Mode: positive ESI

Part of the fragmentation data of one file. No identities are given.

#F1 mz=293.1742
74.024 38
74.061 9
84.045 20
84.081 100
102.128 7
133.086 15
147.079 3
151.040 14

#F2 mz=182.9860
97.970 100

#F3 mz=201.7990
70.066 28
84.045 7
84.081 100
89.060 33
110.072 14
129.103 11

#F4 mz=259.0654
90.977 100
158.965 31
191.078 6
226.953 65
242.927 8

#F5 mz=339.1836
57.071 3
69.071 4
70.029 4
74.024 8
84.045 4
84.081 21
84.960 26
86.097 100
87.100 3
89.061 4
110.072 4
129.103 9
133.086 3
164.095 3

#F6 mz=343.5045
57.071 3
69.071 4
70.029 4
74.024 8
84.081 21
86.097 100
87.100 3
129.103 9
133.086 3
151.040 3

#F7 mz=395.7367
69.071 4
74.024 8
86.097 100
87.100 3
116.072 4
133.086 3
151.040 3

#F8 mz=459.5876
57.071 3
69.071 4
70.029 4
70.066 40
74.024 8
84.045 4
84.081 21
86.097 100
87.100 3
89.061 4
116.072 4
129.103 9
133.086 3
151.040 3

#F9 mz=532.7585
57.071 3
70.029 4
70.066 40
72.081 18
74.024 8
84.081 21
84.960 26
86.097 100
87.100 3
89.061 4
116.072 4
129.103 9
133.086 3
164.095 3

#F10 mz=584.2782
57.071 3
69.071 4
86.060 100
87.100 3
116.072 4
133.086 3
151.040 3

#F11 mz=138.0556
69.071 3
70.029 3
74.024 7
84.045 3
86.097 100
87.100 3
133.086 3

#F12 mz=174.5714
70.029 7
70.066 100
71.069 3
72.081 44
84.081 51
84.960 69
102.055 4
102.128 4
112.086 5
116.072 11
129.103 25
132.102 3
133.086 6
164.094 15

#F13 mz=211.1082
57.071 3
69.071 3
70.029 3
70.066 47
72.081 21
74.024 7
84.045 3
84.081 24
84.960 32
86.097 100
89.060 5
116.072 5
129.103 12
164.094 7

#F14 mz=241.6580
70.029 13
74.024 27
84.081 77
84.960 100
101.072 3
102.128 5
112.086 5
129.103 37
132.102 4
133.086 10
147.079 3
156.079 4
164.094 18
175.119 6

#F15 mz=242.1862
69.071 4
70.029 4
74.024 8
84.081 22
84.960 29
86.097 100
89.060 4
110.072 4
116.072 5
129.103 11
133.086 3
164.094 5

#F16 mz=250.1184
74.024 28
84.045 14
84.081 100
101.072 4
102.128 7
112.086 10
129.103 49
147.080 4
156.079 5
164.094 30
175.120 12

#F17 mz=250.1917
84.081 100
88.040 7
101.072 4
102.128 7
112.086 10
115.088 5
129.103 49
132.102 5
133.086 12
147.080 4
156.079 5
164.094 30
175.120 12

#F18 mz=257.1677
69.071 4
70.029 4
74.024 8
84.081 22
86.097 100
129.103 11
151.040 3
164.094 5

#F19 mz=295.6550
57.071 3
69.071 3
70.029 3
70.066 47
74.024 7
84.045 3
84.081 24
84.960 32
86.097 100
87.100 3
116.072 5
129.103 12
133.086 3
164.094 7

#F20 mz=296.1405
60.046 16
85.084 3
101.072 14
102.128 25
112.086 35
116.072 75
136.067 45
147.080 12
154.052 5
156.079 16
164.094 100
173.129 3
175.120 39
276.169 31

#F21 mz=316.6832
84.960 100
101.072 3
102.128 6
112.086 8
115.088 4
129.103 36
136.067 10
147.080 3
156.079 3
164.094 22
175.120 9
276.169 7
311.137 4

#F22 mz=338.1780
57.071 9
70.029 10
74.024 21
84.081 75
84.960 100
89.060 16
102.128 6
112.086 8
116.072 17
129.103 36
133.086 9
156.079 5
164.094 22
175.120 9

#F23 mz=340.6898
70.029 14
84.081 100
88.040 7
102.128 7
110.072 18
112.086 10
115.088 5
116.072 22
129.103 49
136.067 13
164.094 30
175.120 12
276.169 9
311.137 5

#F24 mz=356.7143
70.029 16
74.024 35
84.081 100
101.072 4
102.128 7
129.103 48
133.086 13
147.079 3
151.040 11
156.079 7
164.094 23
165.093 2

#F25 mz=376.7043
57.071 3
70.029 3
70.066 47
72.081 21
84.081 24
84.960 32
86.097 100
89.060 5
102.055 2
116.072 5
129.103 12
133.086 3
164.094 7

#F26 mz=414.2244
69.071 8
70.066 47
74.024 9
86.061 100
87.100 4
116.072 5
129.103 12
133.086 3
164.094 6
276.169 2

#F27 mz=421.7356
57.071 3
69.071 4
70.029 4
74.024 8
84.045 4
84.081 22
86.097 100
129.103 11
133.086 3
151.040 3

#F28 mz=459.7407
57.071 3
69.071 4
70.029 4
74.024 8
84.081 22
86.097 100
87.100 3
129.103 11
133.086 3
151.040 3

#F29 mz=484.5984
57.071 6
70.029 7
70.066 100
72.081 44
84.081 51
84.960 69
89.060 11
102.055 4
112.086 5
116.072 11
129.103 25
133.086 6
164.094 15
175.120 6

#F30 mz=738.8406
57.071 3
70.029 4
70.066 44
72.081 19
74.024 8
84.081 22
84.960 29
86.097 100
87.100 3
89.060 4
116.072 5
129.103 11
133.086 3
151.040 3

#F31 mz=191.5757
84.081 100
88.040 6
101.072 4
102.128 7
110.072 21
112.086 12
115.087 5
129.103 46
136.065 24
147.079 4
154.052 3
156.079 4
164.094 26
175.120 13

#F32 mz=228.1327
57.071 6
70.066 100
71.068 2
72.081 49
84.960 75
89.060 12
102.056 5
116.072 12
120.081 16
143.119 2

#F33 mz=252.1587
60.046 9
70.029 11
84.081 100
87.052 3
95.061 2
101.072 4
112.086 12
129.103 46
136.065 24
154.052 3
156.079 4
164.094 26
175.120 13

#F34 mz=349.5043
69.070 3
70.029 3
84.081 27
84.960 37
86.097 100
89.060 6
110.072 6
112.086 3
116.072 6
129.103 13
133.086 3
164.094 7
175.120 4
276.169 3

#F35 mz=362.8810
84.081 100
88.040 6
102.128 7
110.072 21
112.086 12
115.087 5
129.103 46
136.065 24
147.079 4
156.079 4
164.094 26
175.120 13
276.169 10
311.137 6

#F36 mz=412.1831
60.046 36
95.061 9
101.072 15
102.128 29
112.086 47
136.065 94
147.079 15
154.052 13
156.079 17
164.094 100
165.092 8
175.120 50
276.169 40
311.137 25

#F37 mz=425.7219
84.081 100
101.072 4
102.128 7
112.086 12
115.087 5
129.103 46
147.079 4
154.052 3
156.079 4
164.094 26
175.120 13
276.169 10
311.137 6

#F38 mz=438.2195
70.029 8
70.066 100
74.061 4
84.045 7
84.081 55
102.056 5
115.087 3
120.081 16
129.103 25
132.102 2

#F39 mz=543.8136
70.029 8
70.066 100
72.081 49
84.045 8
84.081 55
84.960 75
89.060 12
110.072 11
116.072 12
120.081 16
129.103 25
136.065 13
164.094 14
175.120 7

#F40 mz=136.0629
60.046 18
69.070 11
70.029 6
74.061 11
84.081 100
87.054 7
88.040 7
101.073 5
110.072 24
112.086 12
115.087 5
129.103 48
136.064 40

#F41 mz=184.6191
69.070 12
70.029 10
74.024 14
84.045 13
84.081 100
88.040 7
102.128 7
110.072 24
112.086 12
129.103 47
133.086 11
136.064 35
164.094 23
175.121 12

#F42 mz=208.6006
57.071 10
60.046 13
84.045 10
84.081 68
84.960 100
89.061 18
110.072 17
112.086 8
116.072 18
120.081 32
129.103 33
133.086 9
136.064 28
175.121 9

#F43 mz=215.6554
60.046 8
70.066 100
74.061 5
84.960 67
87.054 3
89.061 12
102.055 4
110.072 11
112.086 5
115.087 2
116.072 12
136.064 18
143.119 2
175.121 6

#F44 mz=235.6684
69.070 11
70.029 6
74.024 9
84.045 15
84.081 100
88.040 7
102.128 7
110.072 24
112.086 12
115.087 5
129.103 48
133.086 13
164.095 19
175.121 13

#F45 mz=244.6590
60.046 16
70.029 10
84.081 100
87.053 5
101.072 4
102.128 7
112.086 12
115.087 6
116.072 25
129.103 47
136.064 35
156.079 6
164.094 23
175.121 12

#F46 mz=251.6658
60.046 8
70.066 100
71.069 2
84.081 45
87.054 3
101.073 2
102.128 3
112.086 5
116.072 12
136.064 18
175.121 6

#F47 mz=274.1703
60.046 8
70.029 5
70.066 100
71.069 2
84.081 51
87.053 3
112.086 6
116.072 13
129.103 24
136.064 18
155.083 5
156.079 3
164.094 12
175.121 6

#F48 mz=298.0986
60.046 18
84.081 100
87.054 7
88.040 7
101.073 5
110.072 24
112.086 12
115.087 5
116.072 26
129.103 48
136.064 40
155.083 4
175.121 13
276.168 9

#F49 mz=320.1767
57.071 4
60.046 5
70.066 58
72.081 27
84.045 4
84.081 26
84.960 39
86.097 100
89.061 7
110.072 6
116.072 7
120.081 12
129.103 15
136.064 11

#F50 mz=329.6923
60.046 46
87.054 16
95.061 7
101.073 12
102.128 18
112.086 30
116.072 65
136.064 100
137.024 5
156.079 8
164.095 47
175.121 33
276.168 23
311.138 14

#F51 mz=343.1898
71.069 14
89.061 66
95.061 7
102.128 18
116.072 65
136.064 100
155.083 9
173.128 4
175.121 33
201.124 4

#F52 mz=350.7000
60.046 16
74.061 11
84.081 100
102.128 7
110.072 24
112.086 12
115.087 6
129.103 47
136.064 35
156.079 4
164.094 23
175.121 12
276.168 11
311.138 7

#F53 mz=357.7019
60.046 16
84.081 100
87.053 5
89.061 25
102.128 7
112.086 12
116.072 25
129.103 47
136.064 35
156.079 4
164.094 23
175.121 12
276.168 11
311.138 7

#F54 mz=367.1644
95.061 9
101.072 11
116.072 71
136.064 100
154.052 8
164.094 65
165.094 2
175.121 35
259.143 4
276.168 32
311.138 19

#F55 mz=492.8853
64.978 9
102.129 3
177.062 9
191.078 100
192.081 4
200.042 12
200.954 29
207.052 6
288.925 19
327.055 14

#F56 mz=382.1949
103.056 5
120.081 100
121.082 7
137.024 5
137.069 5
166.085 9

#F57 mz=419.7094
60.046 18
74.061 11
84.081 100
87.054 7
101.073 5
110.072 24
112.086 12
129.103 48
136.064 40
147.079 4
155.083 4
175.121 13
276.168 9
311.138 6

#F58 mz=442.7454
60.046 16
84.081 100
87.053 5
88.040 7
110.072 24
112.086 12
116.072 25
129.103 47
136.064 35
156.079 4
164.094 23
175.121 12
276.168 11
311.138 7

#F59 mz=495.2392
60.046 8
70.066 100
84.960 67
87.054 3
89.061 12
102.055 4
110.072 11
112.086 5
116.072 12
120.081 21
130.067 3
136.064 18
175.121 6
276.168 4

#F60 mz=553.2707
69.070 7
70.066 52
86.097 100
87.100 3
89.061 7
116.072 7

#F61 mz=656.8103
57.071 9
60.046 11
84.045 9
84.081 70
84.960 100
89.061 18
110.072 17
112.086 8
116.072 17
120.081 29
129.103 33
136.064 24
164.094 16
175.121 9

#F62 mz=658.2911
57.071 10
60.046 13
74.061 7
84.081 68
84.960 100
89.061 18
110.072 17
112.086 8
116.072 18
120.081 32
129.103 33
136.064 28
164.095 13
175.121 9

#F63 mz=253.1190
57.071 4
60.046 4
69.071 3
70.066 60
84.081 22
86.097 100
87.100 3
110.072 5
112.086 2
116.072 6
136.064 9
155.083 2
175.120 2

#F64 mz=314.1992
60.046 7
70.066 100
71.069 3
84.960 62
87.055 3
89.061 11
102.128 3
110.072 9
112.086 4
116.072 11
136.064 15
175.120 4
276.169 3

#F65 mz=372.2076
84.045 16
84.081 100
101.072 5
110.072 24
112.086 10
129.103 48
136.064 41
156.079 3
164.095 13
276.169 8
311.138 4

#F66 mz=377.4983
57.071 4
60.046 4
70.066 60
84.045 4
84.081 22
84.960 37
86.097 100
87.100 3
89.061 6
110.072 5
116.072 6
129.103 11
133.086 3
136.064 9

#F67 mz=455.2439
60.046 7
70.066 100
71.069 3
87.055 3
112.086 4
116.072 11
136.064 15
175.120 4

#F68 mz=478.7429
57.071 7
60.046 7
70.066 100
74.061 5
84.045 6
84.081 38
89.061 11
102.056 4
110.072 9
116.072 11
129.103 18
130.066 3
136.064 15
175.120 4

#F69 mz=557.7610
57.071 4
60.046 4
70.066 60
74.061 3
84.045 4
84.081 22
84.960 37
86.097 100
87.100 3
89.061 6
110.072 5
116.072 6
129.103 11
136.064 9

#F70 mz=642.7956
57.071 4
60.046 4
70.066 60
84.045 4
84.081 22
84.960 37
86.097 100
87.100 3
89.061 6
110.072 5
116.072 6
129.103 11
133.086 3
136.064 9

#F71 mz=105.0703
57.071 3
60.046 4
69.071 2
70.066 57
84.081 20
86.097 100
87.100 3
89.060 6

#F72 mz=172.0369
57.071 3
60.046 4
70.066 57
74.061 2
84.045 3
84.960 35
86.097 100
87.100 3
89.060 6
102.056 3
116.071 6

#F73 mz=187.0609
57.071 3
60.046 4
70.066 57
72.081 29
74.061 2
84.045 3
84.960 35
86.097 100
87.100 3
89.060 6
102.056 3
116.071 6

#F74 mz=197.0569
57.071 3
60.046 4
70.066 57
72.081 29
84.045 3
84.081 20
84.960 35
86.097 100
87.100 3
89.060 6
110.072 5
116.071 6
129.103 10
136.064 7

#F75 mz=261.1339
57.071 3
60.046 4
70.066 57
72.081 29
86.097 100
87.100 3
89.060 6
110.072 5
116.071 6
136.064 7

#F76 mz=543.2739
71.069 4
84.960 100
89.061 18
95.061 2
101.073 3
102.128 5
116.072 18
147.079 3
155.083 2
175.121 9
276.168 6
311.138 4

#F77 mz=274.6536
57.071 3
60.046 4
70.066 57
72.081 29
74.061 2
84.045 3
84.960 35
86.097 100
87.100 3
89.060 6
102.056 3
110.072 5
116.071 6
120.082 9

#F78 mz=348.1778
60.046 6
70.066 100
71.069 3
87.055 3
112.086 3
116.071 11
136.064 11
175.120 3

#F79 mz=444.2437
57.071 3
60.046 4
70.066 57
72.081 29
84.960 35
86.097 100
87.100 3
89.060 6
116.071 6
133.087 2

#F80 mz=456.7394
57.071 3
60.046 4
70.066 57
72.081 29
84.960 35
86.097 100
87.100 3
89.060 6
116.071 6

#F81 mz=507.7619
57.071 3
60.046 4
70.066 57
74.061 2
84.045 3
84.960 35
86.097 100
87.100 3
89.060 6
102.056 3
110.072 5
116.071 6
133.087 2
136.064 7

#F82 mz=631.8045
57.071 3
60.046 4
70.066 57
84.045 3
84.081 20
84.960 35
86.097 100
87.100 3
89.060 6
102.056 3
110.072 5
116.071 6
129.103 10
136.064 7

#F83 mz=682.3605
57.071 3
60.046 4
70.066 57
72.081 29
84.081 20
84.960 35
86.097 100
87.100 3
89.060 6
102.056 3
110.072 5
116.071 6
120.082 9
129.103 10

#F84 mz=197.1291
57.071 3
70.066 55
72.081 37
84.081 19
84.960 35
86.097 100
87.100 3
89.060 6
116.072 6
129.103 9

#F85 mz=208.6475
57.071 3
70.066 55
72.081 37
84.081 19
84.960 35
86.097 100
87.100 3
89.060 6
110.072 4
116.072 6
129.103 9
133.086 3

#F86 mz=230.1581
60.046 3
70.066 56
72.081 32
84.081 20
86.097 100
87.100 3
110.072 4
116.071 6

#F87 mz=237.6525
57.071 5
60.046 5
70.066 100
71.069 3
72.081 58
87.054 2
87.100 5
89.061 10
102.128 3
112.086 2
116.071 11
136.066 8
143.119 2

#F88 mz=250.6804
57.071 3
60.046 3
70.066 56
84.045 3
84.081 20
84.960 34
86.097 100
87.100 3
89.061 6
102.056 3
110.072 4
116.071 6
129.103 9
136.066 4

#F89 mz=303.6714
57.071 3
60.046 3
70.066 56
72.081 32
84.081 20
84.960 34
86.097 100
87.100 3
89.061 6
110.072 4
116.071 6
129.103 9

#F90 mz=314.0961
57.071 3
60.046 2
70.066 55
72.081 37
84.045 3
84.081 19
84.960 35
86.097 100
87.100 3
89.060 6
110.072 4
116.072 6
129.103 9
133.086 3

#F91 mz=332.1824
60.046 3
69.071 3
70.066 56
84.045 3
84.081 20
84.960 34
86.097 100
87.100 3
110.072 4
116.071 6
